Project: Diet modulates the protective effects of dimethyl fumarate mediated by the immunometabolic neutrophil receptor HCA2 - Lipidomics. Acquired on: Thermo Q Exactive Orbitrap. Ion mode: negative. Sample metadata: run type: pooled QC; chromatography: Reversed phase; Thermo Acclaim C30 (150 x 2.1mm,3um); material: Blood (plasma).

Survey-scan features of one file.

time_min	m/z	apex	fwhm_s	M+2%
11.42	2810.677	1.4e5	11	-
11.42	1837.131	1.3e5	14	-
11.42	1878.107	1.1e5	16	87
11.42	999.541	1.1e5	11	-
11.42	1913.133	8.4e4	11	-
11.42	1946.091	8.3e4	11	-
11.42	1012.558	8.0e4	16	-
11.42	1067.530	7.0e4	11	-
11.48	1024.528	3.1e5	21	53
11.48	1092.515	2.6e5	18	-
11.48	1048.571	2.4e5	21	-
11.48	2024.108	2.3e5	16	66
11.48	1116.561	2.0e5	18	-
11.48	854.648	1.9e5	16	-
11.48	1051.544	1.7e5	21	-
11.48	1184.549	1.7e5	18	-
11.48	2092.094	1.7e5	13	-
11.48	1096.527	1.4e5	18	-
11.48	1164.515	1.1e5	13	-
11.48	1905.122	8.8e4	16	-
11.48	2014.076	8.3e4	11	94
11.48	921.633	7.9e4	13	-
11.48	1232.499	7.8e4	13	-
11.48	1973.112	7.4e4	13	-
11.48	2042.099	7.1e4	19	-
11.48	1948.098	6.6e4	11	-
11.48	1970.141	6.3e4	11	-
11.51	1306.506	3.5e5	18	22
11.51	471.385	3.2e5	9	-
11.51	892.609	2.7e5	18	-
11.51	1374.493	2.1e5	15	27
11.51	1160.503	1.7e5	18	-
11.51	876.538	1.6e5	13	-
11.51	1112.502	1.5e5	31	30
11.51	1058.561	1.4e5	17	-
11.51	1228.487	1.3e5	15	51
11.51	1180.487	1.2e5	12	-
11.51	991.577	1.1e5	15	-
11.51	1187.518	1.1e5	15	-
11.51	940.558	1.1e5	38	-
11.51	1120.535	8.8e4	43	-
11.51	2160.078	8.6e4	13	-
11.51	1126.546	8.4e4	26	-
11.51	2228.066	7.1e4	15	-
11.51	1012.516	6.7e4	7	-
11.51	1194.530	5.5e4	9	-
11.55	1442.484	1.2e5	12	-
11.55	1252.536	1.2e5	15	-
11.55	1510.471	8.8e4	9	-
11.55	1296.478	8.6e4	13	-
11.55	1320.526	8.4e4	12	-
11.55	1618.948	8.4e4	10	-
11.55	1248.474	7.5e4	12	-
11.55	1388.515	6.1e4	9	-
11.55	1364.464	5.8e4	9	-
11.55	1298.479	4.5e4	11	-
11.55	339.201	4.3e4	10	-
11.60	789.616	1.3e5	16	-
11.60	520.912	7.7e4	13	-
11.60	588.899	7.5e4	13	-
11.60	702.546	4.5e4	10	-
11.63	1440.861	3.7e5	17	36
11.63	1014.492	3.5e5	11	-
11.63	1082.479	2.1e5	11	-
11.63	762.568	2.0e5	19	-
11.63	792.580	1.8e5	17	-
11.63	879.663	1.5e5	11	-
11.63	1528.135	1.4e5	11	-
11.63	1596.121	1.4e5	9	-
11.63	1150.468	1.3e5	9	-
11.63	1664.110	1.2e5	9	-
11.63	908.598	1.0e5	11	-
11.63	800.501	9.3e4	9	-
11.63	780.594	7.8e4	11	-
11.63	976.588	7.5e4	9	-
11.63	1800.083	7.3e4	9	-
11.63	769.561	6.3e4	9	-
11.63	936.596	5.3e4	16	-
11.63	378.154	5.2e4	13	-
11.63	1044.577	4.7e4	9	-
11.67	818.538	9.5e4	9	-
11.70	1734.194	2.3e5	14	-
11.70	1802.181	2.1e5	14	-
11.70	889.586	2.0e5	16	-
11.70	1288.536	1.9e5	23	31
11.70	814.599	1.5e5	18	-
11.70	1578.151	1.3e5	10	-
11.70	1870.168	1.3e5	16	-
11.70	1647.141	1.1e5	10	-
11.70	1938.156	1.1e5	14	-
11.70	1166.578	8.5e4	21	-
11.70	1142.524	8.3e4	21	-
11.70	934.619	7.8e4	21	-
11.70	1424.511	7.4e4	20	-
11.70	2007.144	7.4e4	19	-
11.74	1220.547	3.6e5	21	20
11.74	1716.220	3.1e5	11	66
11.74	788.583	2.7e5	16	-
11.74	1642.203	2.5e5	16	44
11.74	1666.205	2.5e5	16	-
11.74	894.625	2.3e5	16	-
11.74	870.581	2.3e5	19	-
11.74	1784.208	2.2e5	11	82
11.74	1778.176	2.2e5	19	57
11.74	1846.165	1.8e5	16	36
11.74	1852.198	1.8e5	13	86
11.74	1710.191	1.7e5	19	-
11.74	938.568	1.6e5	19	-
11.74	1006.555	1.6e5	19	64
11.74	962.612	1.6e5	16	-
11.74	913.585	1.4e5	13	-
11.74	1921.188	1.4e5	13	-
11.74	1914.151	1.2e5	21	50
11.74	897.600	1.2e5	19	-
11.74	1074.541	1.2e5	19	69
11.74	1030.600	9.9e4	16	-
11.74	1989.171	9.9e4	11	-
11.74	1982.141	9.9e4	25	46
11.74	1098.588	9.8e4	18	-
11.74	2050.125	9.0e4	18	49
11.74	965.588	8.8e4	13	-
11.74	2057.160	8.4e4	12	-
11.74	1101.562	7.4e4	18	-
11.74	1033.575	7.4e4	16	-
11.74	724.531	7.1e4	10	-
11.74	1862.147	6.9e4	19	-
11.74	1144.528	6.9e4	26	-
11.74	1214.537	6.5e4	26	-
11.74	2000.121	6.0e4	26	-
11.74	1265.984	5.9e4	39	-
11.74	315.042	5.2e4	75	-
11.80	1828.194	3.5e5	16	60
11.80	498.785	3.3e5	25	-
11.80	438.099	2.9e5	18	-
11.80	512.800	2.7e5	25	-
11.80	1896.180	2.7e5	16	67
11.80	758.573	2.4e5	18	-
11.80	886.582	2.2e5	23	-
11.80	1070.528	2.0e5	16	-
11.80	1002.540	2.0e5	15	-
11.80	1964.170	1.8e5	16	65
11.80	1138.516	1.7e5	16	-
11.80	871.627	1.6e5	27	-
11.80	1094.520	1.6e5	31	-
11.80	1472.886	1.5e5	13	-
11.80	428.070	1.5e5	21	-
11.80	2032.152	1.2e5	18	94
11.80	800.562	1.1e5	16	-
11.80	362.167	9.4e4	112	-
11.80	1146.551	8.9e4	26	-
11.80	2100.141	8.3e4	16	79
11.80	1206.505	8.3e4	26	-
11.80	1163.513	7.2e4	23	-
11.80	1930.133	6.2e4	22	-
11.80	1819.165	5.9e4	16	-
11.80	1274.490	5.5e4	25	-
11.80	1210.511	5.2e4	23	-
11.80	2066.108	5.1e4	16	-
11.80	1932.138	5.1e4	23	-
11.85	1804.190	3.6e5	18	52
11.85	846.581	3.1e5	22	-
11.85	910.522	3.0e5	14	-
11.85	1872.178	2.6e5	18	57
11.85	982.556	2.6e5	26	-
11.85	914.569	2.3e5	26	-
11.85	1050.544	2.1e5	28	-
11.85	978.510	2.0e5	14	-
11.85	938.613	1.7e5	26	-
11.85	1118.531	1.6e5	31	-
11.85	2008.153	1.6e5	18	59
11.85	954.569	1.4e5	25	-
11.85	1356.523	1.3e5	25	-
11.85	1009.578	1.2e5	26	-
11.85	873.604	1.2e5	26	-
11.85	1052.547	1.1e5	45	-
11.85	1046.496	1.1e5	13	-
11.85	1006.602	1.1e5	31	-
11.85	856.680	1.1e5	14	-
11.85	984.561	1.0e5	45	-
11.85	2076.143	1.0e5	20	66
11.85	916.571	1.0e5	26	-
11.85	941.591	9.3e4	22	-
11.85	1122.546	9.0e4	24	-
11.85	1190.534	8.5e4	23	-
11.85	2144.124	8.3e4	14	-
11.85	1054.558	7.4e4	24	-
11.85	849.584	7.3e4	14	-
11.85	1212.514	6.8e4	25	-
11.85	1794.156	6.3e4	16	-
11.85	1114.481	5.8e4	11	-
11.85	2118.107	5.3e4	16	-
11.85	1169.548	5.2e4	18	-
11.85	1954.138	5.2e4	19	-
11.85	2134.095	5.0e4	22	-
11.85	2090.123	4.7e4	15	-
11.85	1796.160	4.6e4	32	-
11.90	784.553	2.8e5	13	-
11.90	841.649	1.5e5	13	-
11.90	1074.591	1.1e5	29	-
11.90	1077.563	1.1e5	29	-
11.90	1022.557	8.6e4	25	-
11.90	1210.569	7.8e4	31	-
11.90	1090.546	6.6e4	20	-
11.90	1256.506	5.9e4	20	-
11.90	1258.520	5.2e4	20	-
11.90	1999.125	4.1e4	22	-
11.94	1264.535	3.2e5	31	26
11.94	1332.523	2.1e5	29	31
11.94	1145.552	8.3e4	33	-
11.94	1188.522	6.4e4	48	-
11.94	835.610	4.9e4	12	-
11.94	1279.562	4.9e4	16	-
11.94	1158.535	4.6e4	22	-
11.94	1326.508	4.1e4	18	-
11.94	853.583	3.7e4	25	-
11.94	1492.499	2.9e4	20	-
11.97	704.563	1.7e5	20	-
11.97	1254.505	9.8e4	29	-
11.97	906.588	8.1e4	14	-
11.97	878.556	8.0e4	10	-
11.97	900.555	7.1e4	13	-
11.97	1536.489	6.7e4	22	-
11.97	1281.524	6.2e4	26	-
11.97	974.575	5.5e4	16	-
11.97	1042.562	4.5e4	16	-
11.97	1324.495	4.4e4	24	-
11.97	1307.513	4.0e4	27	-
11.97	1350.519	3.8e4	16	-
11.97	686.577	3.1e4	7	-
12.01	850.646	9.7e4	9	-
12.01	1213.537	7.3e4	29	-
12.01	1458.470	4.4e4	19	-
12.01	804.636	4.2e4	7	-
12.01	1602.210	4.0e4	9	-
12.01	1036.534	3.4e4	11	-
12.01	863.571	3.0e4	9	-
12.04	1186.519	1.0e5	31	-
12.04	1142.581	1.0e5	29	-
12.04	1468.501	9.7e4	26	37
12.04	1278.555	7.8e4	29	-
12.04	832.573	6.1e4	11	-
12.04	1346.545	5.3e4	22	-
12.04	968.546	5.1e4	13	-
12.04	1203.517	3.1e4	13	-
12.07	730.579	3.4e5	19	14
12.07	1466.879	2.7e5	11	35
12.07	752.564	1.6e5	13	-
12.07	1400.511	1.3e5	31	30
12.07	1072.576	1.2e5	17	-
12.07	1130.540	8.9e4	9	37
12.07	1140.567	7.3e4	16	-
12.07	1322.493	7.2e4	24	-
12.07	1534.866	4.6e4	11	-
12.07	1537.497	4.3e4	19	-
12.07	674.516	4.1e4	11	-
12.07	780.568	3.8e4	15	-
12.07	1267.514	3.2e4	17	-
12.07	1442.486	3.2e4	27	-
12.10	936.600	2.4e5	17	-
12.10	1004.588	1.7e5	17	-
12.10	926.574	1.7e5	16	22
12.10	808.589	1.2e5	17	-
12.10	1062.548	1.1e5	16	28
12.10	815.634	5.1e4	11	-
12.10	1374.498	4.9e4	25	-
12.10	786.616	4.3e4	11	-
12.10	1460.468	3.9e4	20	-
12.10	1092.514	3.5e4	23	-
12.10	1415.539	2.9e4	9	-
12.13	1198.527	6.8e4	11	49
12.13	1208.555	6.4e4	15	-
12.13	1276.541	4.3e4	15	-
12.13	1417.502	3.7e4	19	-
12.13	1526.458	3.6e4	20	-
12.13	740.609	3.3e4	11	-
12.16	858.588	1.6e5	12	22
12.16	994.559	1.4e5	19	-
12.16	928.535	8.0e4	11	-
12.16	772.636	4.8e4	11	-
12.16	1604.478	4.1e4	19	-
12.16	1344.529	3.0e4	12	-
12.19	957.577	1.4e5	12	18
12.19	860.547	1.4e5	11	-
12.19	996.523	7.0e4	11	-
12.19	1161.541	5.8e4	12	-
12.19	1334.502	5.5e4	11	-
12.19	316.949	4.7e4	51	-
12.19	1064.508	4.6e4	11	-
12.19	510.884	4.6e4	23	-
12.19	818.637	4.4e4	9	-
12.19	1229.528	4.1e4	12	-
12.19	850.562	3.3e4	27	-
12.19	1132.490	3.0e4	9	-
12.19	1036.573	3.0e4	15	-
12.22	700.533	3.5e5	13	-
12.22	768.522	9.1e4	13	-
12.22	836.547	8.7e4	12	-
12.22	1025.567	7.6e4	12	-
12.22	602.917	7.6e4	28	-
12.22	1093.554	6.8e4	12	-
12.22	452.925	6.6e4	32	-
12.22	904.538	5.5e4	10	-
12.22	972.529	4.8e4	10	-
12.22	646.860	4.3e4	19	-
12.22	1040.518	3.4e4	9	-
12.22	904.496	3.3e4	13	-
12.22	836.510	3.3e4	10	-
12.22	1297.509	3.2e4	12	-
12.26	912.541	2.8e5	13	-
12.26	980.529	2.2e5	13	-
12.26	588.901	1.8e5	28	-
12.26	520.912	1.8e5	28	-
12.26	1048.517	1.7e5	13	-
12.26	656.889	1.1e5	23	-
12.26	1116.505	1.1e5	11	-
12.26	1184.492	8.3e4	13	-
12.26	1252.477	5.8e4	10	-
12.26	1320.460	4.5e4	10	-
12.26	738.893	4.1e4	21	-
12.26	714.848	3.6e4	17	-
12.26	834.526	3.6e4	11	-
12.26	1038.487	3.1e4	8	-
12.26	902.513	3.1e4	10	-
12.28	738.513	1.0e5	13	-
12.28	724.877	7.7e4	28	-
12.28	956.681	7.3e4	10	-
12.28	534.928	6.2e4	51	-
12.28	670.905	6.0e4	23	-
12.28	578.872	5.0e4	25	-
12.28	792.865	5.0e4	19	-
12.28	1024.669	3.3e4	8	-
12.28	884.600	3.1e4	10	-
12.32	786.570	1.7e5	17	-
12.32	834.573	1.1e5	20	-
12.32	875.592	5.8e4	13	-
12.32	854.559	3.0e4	10	-
12.35	726.548	1.2e5	20	-
12.39	1022.499	2.4e5	15	-
12.39	866.633	1.6e5	25	-
12.39	1090.485	1.5e5	12	-
12.39	814.601	1.2e5	17	-
12.39	1184.550	1.1e5	22	-
12.39	1158.473	1.0e5	12	-
12.39	1044.579	9.4e4	19	-
12.39	1522.904	8.4e4	12	-
12.39	1252.538	8.3e4	21	-
12.39	835.528	5.9e4	15	-
12.39	1820.833	5.9e4	13	-
12.39	1226.460	5.7e4	15	-
12.39	1320.527	5.2e4	21	-
12.39	1180.556	5.2e4	20	-
12.39	970.554	4.0e4	19	-
12.39	1038.543	3.8e4	21	-
12.39	1388.516	3.7e4	17	-
12.39	311.203	3.5e4	45	-
12.39	1035.402	3.4e4	13	-
12.39	1248.540	3.2e4	19	-
12.39	938.539	3.1e4	28	-
12.44	954.511	3.6e5	15	15
12.44	980.586	3.4e5	20	-
12.44	1684.856	3.1e5	15	40
12.44	1048.575	2.4e5	19	-
12.44	1481.394	2.3e5	13	-
12.44	908.604	2.1e5	19	18
12.44	1116.562	1.8e5	22	-
12.44	1549.382	1.6e5	10	-
12.44	1514.887	1.5e5	10	-
12.44	780.595	1.3e5	19	-
12.44	1752.846	1.1e5	15	50
12.44	1618.373	9.5e4	10	-
12.44	1562.896	9.1e4	15	-
12.44	932.916	9.0e4	17	-
12.44	982.694	8.9e4	12	-
12.44	870.671	8.5e4	10	-
12.44	898.923	8.4e4	13	-
12.44	764.529	8.4e4	12	-
12.44	1582.875	8.1e4	10	-
12.44	1651.362	8.1e4	10	-
12.44	808.508	7.7e4	17	-
12.44	966.913	7.2e4	17	-
12.44	1000.904	6.6e4	13	-
12.44	1630.883	6.2e4	13	-
12.44	311.170	6.0e4	57	-
12.44	2280.500	5.5e4	13	-
12.44	1606.837	5.1e4	15	72
12.44	1538.854	4.9e4	10	-
12.44	902.564	4.8e4	21	-
12.44	870.552	4.6e4	21	-
12.44	370.225	4.5e4	10	-
12.44	876.495	4.3e4	12	-
12.44	1698.876	4.1e4	13	-
12.44	1006.531	3.4e4	20	-
12.48	784.589	3.5e5	17	11
12.48	1018.603	2.5e5	18	17
12.48	822.605	1.7e5	15	-
12.48	1086.591	1.6e5	18	27
12.48	976.592	1.5e5	19	-
12.48	2292.497	1.4e5	13	103
12.48	1154.579	1.1e5	22	-
12.48	378.154	7.6e4	29	-
